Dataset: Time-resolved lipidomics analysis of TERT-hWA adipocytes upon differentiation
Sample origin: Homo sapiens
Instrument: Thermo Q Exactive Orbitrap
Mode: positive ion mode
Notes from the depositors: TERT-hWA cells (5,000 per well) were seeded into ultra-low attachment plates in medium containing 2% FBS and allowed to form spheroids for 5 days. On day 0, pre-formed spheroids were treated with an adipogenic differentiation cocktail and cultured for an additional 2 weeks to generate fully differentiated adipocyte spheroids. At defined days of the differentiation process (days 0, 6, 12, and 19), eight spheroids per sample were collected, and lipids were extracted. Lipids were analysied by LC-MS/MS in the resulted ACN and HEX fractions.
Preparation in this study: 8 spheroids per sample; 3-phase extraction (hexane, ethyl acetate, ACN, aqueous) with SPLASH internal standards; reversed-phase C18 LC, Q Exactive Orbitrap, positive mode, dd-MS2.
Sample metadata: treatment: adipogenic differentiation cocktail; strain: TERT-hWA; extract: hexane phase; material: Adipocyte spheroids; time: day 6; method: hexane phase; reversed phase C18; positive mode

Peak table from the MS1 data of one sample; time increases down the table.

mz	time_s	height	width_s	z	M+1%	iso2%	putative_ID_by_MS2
710.4914	435	4.8e5	11	1	45	-
447.3474	445	1.9e7	37	1	31	5
492.4053	445	1.5e7	40	1	33	6	C30H54NO4+
469.3295	445	1.4e7	37	1	31	6
485.3034	445	3.1e6	40	1	30	5
520.4367	445	3.2e5	40	-	-	-
859.6065	445	3.0e5	24	1	53	19
915.6692	448	1.6e6	21	1	56	18
616.4369	453	1.1e6	13	1	43	-
571.3790	453	5.1e5	13	1	37	-
515.3164	453	4.0e5	13	1	41	-
593.3609	453	3.4e5	11	1	42	-
525.3007	456	4.8e5	13	1	42	-
470.4211	464	6.5e5	37	1	32	-
548.4680	464	5.0e5	37	1	42	-
425.3632	466	8.4e5	37	1	32	-	DINCH, C26H48O4 [M+H]+
534.4524	466	3.2e5	42	1	36	-
461.3632	474	2.2e6	35	1	31	6
483.3453	474	2.1e6	32	1	32	5
506.4212	474	1.8e6	37	1	33	7	C31H56NO4+
499.3191	477	4.7e5	32	1	32	-
432.3006	482	4.0e5	13	1	27	27
513.3010	485	3.0e5	11	1	37	-
850.2525	490	4.1e5	13	-	-	-
851.2530	490	3.7e5	13	1	83	45
516.4269	493	3.5e5	21	1	30	-	C29H54O6 [M+NH4]+
694.4608	493	3.1e5	11	1	46	-
686.1833	496	3.0e5	13	1	65	46
626.2166	501	1.3e6	19	1	57	40
553.3909	512	1.2e6	13	1	31	-
531.4089	512	8.8e5	13	1	32	-
576.4667	512	4.3e5	13	1	39	-
547.3794	512	3.7e5	11	1	44	-
924.2718	552	3.1e5	11	1	79	73
569.4004	560	4.2e5	11	-	-	-
586.4255	563	3.1e5	11	1	53	-
559.4343	566	3.9e5	11	1	31	-
571.3790	568	3.8e6	11	1	44	10
616.4369	568	3.4e6	11	1	42	10
588.4058	568	1.1e6	11	1	40	-
593.3610	568	8.0e5	11	1	42	-
609.3350	568	7.0e5	11	1	42	10
738.5232	568	3.3e5	11	1	52	-
647.4233	568	3.0e5	11	1	40	-
547.4003	571	4.2e6	14	1	37	9
569.3820	571	2.8e6	14	1	35	-
592.4581	571	1.5e6	14	1	37	9
585.3562	571	7.0e5	11	1	37	-
700.2353	574	6.7e5	16	1	64	49
536.1665	579	1.9e6	19	1	49	31
514.3085	611	1.6e6	16	1	36	7
1070.6521	611	5.0e5	11	1	82	28
1047.5761	611	3.8e5	11	1	80	-
513.3009	611	3.7e5	11	-	-	-
1042.6207	611	3.0e5	11	1	80	-
1063.5502	611	2.9e5	11	1	80	-
301.1414	617	8.0e5	294	1	18	-
335.1257	617	4.7e5	294	-	-	-
808.5522	619	2.9e5	19	1	55	18
509.5051	622	5.4e5	19	1	33	-	C32H65N2O2+
553.4237	622	3.3e5	35	1	37	-
571.3790	625	1.7e6	13	1	38	9
616.4370	625	6.5e5	11	1	40	-
588.4057	625	5.2e5	13	1	42	-
376.3959	627	8.0e5	13	1	31	-
658.5202	630	1.7e6	11	1	47	11
630.4889	630	9.3e5	11	1	45	9
393.3155	630	5.6e5	13	1	36	-
531.4418	630	4.7e5	24	1	42	9
513.3713	633	1.2e6	16	1	36	7
492.4420	633	6.1e5	13	1	30	-	C31H58NO3+
497.3974	633	5.6e5	13	1	36	-
383.2046	633	3.7e5	291	-	-	-	C18H32NaO7+
369.3520	633	3.2e5	16	1	35	-
853.3789	635	3.5e5	11	1	60	-
587.4650	641	2.3e6	11	1	38	-	C35H64NaO5+
582.5097	641	1.7e6	13	1	39	-	DG 32:2, C35H64O5 [M+NH4]+
561.4495	641	3.8e5	11	-	-	-
563.4672	643	9.0e5	13	1	42	-	C35H63O5+
608.5256	643	3.2e5	11	1	50	-
663.4541	649	1.5e8	13	1	45	11	Tris(2,4-di-tert-butylphenyl)phosphate, C42H63O4P [M+H]+
680.4802	649	1.3e8	13	1	47	11
708.5113	649	6.0e7	16	1	48	12
685.4352	649	2.5e7	19	1	46	11
764.5738	649	1.4e7	16	1	54	16
723.5100	649	6.5e6	13	1	50	14
750.5579	649	5.4e6	16	1	52	16
736.5423	649	3.3e6	16	1	46	17
694.4957	649	2.2e6	16	1	45	10
778.5904	649	1.1e6	16	1	66	21
753.4236	649	7.3e5	13	1	49	11
796.5635	649	5.8e5	19	1	47	-
792.6061	649	4.3e5	16	1	73	-
607.3906	649	3.3e5	13	-	-	-
821.4105	649	3.1e5	16	1	47	-
726.4617	651	2.1e6	16	1	50	13
680.4194	651	9.4e5	13	1	42	-
722.5286	651	7.0e5	16	-	-	-
784.5263	651	5.0e5	16	1	57	-
708.4469	651	3.9e5	19	1	48	-
745.4913	651	3.3e5	19	1	53	-
663.5301	651	2.9e5	13	-	-	-
1075.7128	651	2.9e5	24	1	82	45
610.1845	654	7.6e6	14	1	55	35
701.4093	654	4.1e6	24	1	49	16
629.4568	668	5.7e5	14	1	48	-
537.3956	676	7.1e5	14	1	34	-
532.4404	676	3.9e5	14	1	32	-
560.5022	678	8.6e5	13	1	40	8
538.5203	678	6.8e5	16	1	38	-	Cer 34:1;O2, C34H67NO3 [M+H]+
324.2171	689	7.5e5	129	-	-	-	C18H30NO4+
741.5649	689	3.0e5	21	1	56	-
736.6094	689	2.8e5	21	1	48	-	C44H82NO7+
520.4734	694	3.2e5	16	1	38	-	C33H62NO3+
715.4727	705	3.6e5	13	1	59	-
634.5412	705	3.2e5	13	1	41	-
537.5360	713	1.3e7	16	1	37	7
559.5178	713	7.3e6	16	1	37	7
582.5937	713	4.7e6	16	1	39	8
575.4915	713	5.5e5	16	1	38	-
638.6563	716	6.5e5	16	1	44	10
684.2034	721	1.1e7	13	1	64	50
637.4595	721	6.4e5	13	1	45	11
632.5042	724	2.8e6	13	1	47	12
660.5353	724	1.4e6	13	1	49	12
653.4335	724	1.3e6	13	1	45	12
615.4972	724	1.2e6	13	1	38	9
610.5412	724	9.9e5	13	1	38	-
631.4703	724	3.2e5	13	1	37	-
722.5149	729	2.9e6	13	1	53	15
750.5460	729	1.3e6	13	1	53	17
705.4881	729	6.1e5	13	1	53	14
727.4701	732	2.0e6	13	1	53	15
589.4810	732	1.1e6	16	1	40	7
584.5256	732	6.4e5	16	1	37	-	DG 32:1, C35H66O5 [M+NH4]+
743.4441	732	5.9e5	13	1	57	20
679.4317	735	6.9e5	13	1	47	-
724.4893	735	4.9e5	13	1	50	-
744.1707	740	3.9e5	16	1	71	54
624.2371	753	3.7e6	16	1	60	40
548.5048	753	7.4e5	16	1	36	8
569.4342	753	5.6e5	16	1	40	-
666.5315	753	5.5e5	13	1	39	-
671.4868	753	4.8e5	16	1	47	-
576.5359	753	3.2e5	16	1	38	-
358.2015	767	6.6e5	372	-	-	-
769.5960	767	3.7e5	21	1	51	21
764.6406	767	3.5e5	21	1	53	-	C46H86NO7+
610.5405	769	7.4e6	16	1	39	8
605.5853	769	4.8e6	16	1	40	9
436.3427	769	1.8e6	367	1	30	5	C26H46NO4+
626.5143	769	1.4e6	16	1	35	11
633.6163	769	6.6e5	11	1	41	-
609.5343	769	4.9e5	13	-	-	-
570.5470	769	4.0e5	13	1	40	-
604.5791	769	3.3e5	13	-	-	-
712.6094	769	2.9e5	19	1	41	-
743.5804	772	5.8e5	19	1	44	14
738.6250	772	5.0e5	21	1	46	22	C44H84NO7+
717.5648	772	3.6e5	19	1	44	-
563.4443	780	1.0e6	21	1	39	-
586.5202	780	3.6e5	21	1	46	-
558.4880	783	1.3e6	19	1	41	10
569.4333	785	1.7e7	24	1	39	9
553.4591	785	1.2e7	19	1	34	7
369.3518	785	8.5e5	19	1	31	-
548.5047	788	2.7e8	16	1	38	8	C35H66NO3+
576.5352	788	3.0e7	19	1	42	9
475.4152	788	9.3e6	16	1	33	6
531.4782	788	4.4e6	16	1	40	8
419.3523	788	2.4e6	16	1	28	-	C27H47O3+
562.5198	788	1.5e6	19	1	35	8
492.4415	788	7.5e5	16	1	50	-	C31H58NO3+
407.2947	788	7.3e5	13	1	28	-
590.5519	788	4.8e5	19	1	42	-
535.4744	788	3.2e5	13	1	30	-
703.4722	791	1.0e6	13	1	47	12
804.5920	791	3.8e5	16	1	59	-
758.2222	796	6.4e6	16	1	74	60
734.4786	804	5.1e5	14	1	50	-
716.4678	804	3.9e5	19	1	46	-
762.5099	804	3.9e5	14	1	52	-
565.5675	810	6.9e6	19	1	41	8	C36H73N2O2+
587.5492	810	3.8e6	19	1	39	8
610.6253	810	1.9e6	16	1	42	9
643.5278	810	9.1e5	16	1	45	10
638.5725	810	7.3e5	16	1	43	10	C39H76NO5+
666.6879	810	3.9e5	19	1	51	-
603.5224	810	2.9e5	16	1	38	-
617.5123	815	8.5e5	13	1	38	-
612.5571	815	5.0e5	13	1	42	-	DG 34:1, C37H70O5 [M+NH4]+
529.4627	820	6.4e5	16	1	40	-
591.4969	826	3.1e5	16	1	40	-
698.2561	831	6.9e6	16	1	68	49
797.6279	844	4.6e5	21	1	47	19
792.6724	844	4.0e5	21	1	52	25
654.5679	850	6.1e5	13	1	44	13	C39H72O6 [M+NH4]+
659.5236	850	4.9e5	13	1	41	-
771.6122	850	3.7e5	24	1	53	-
766.6568	850	3.2e5	21	1	51	18
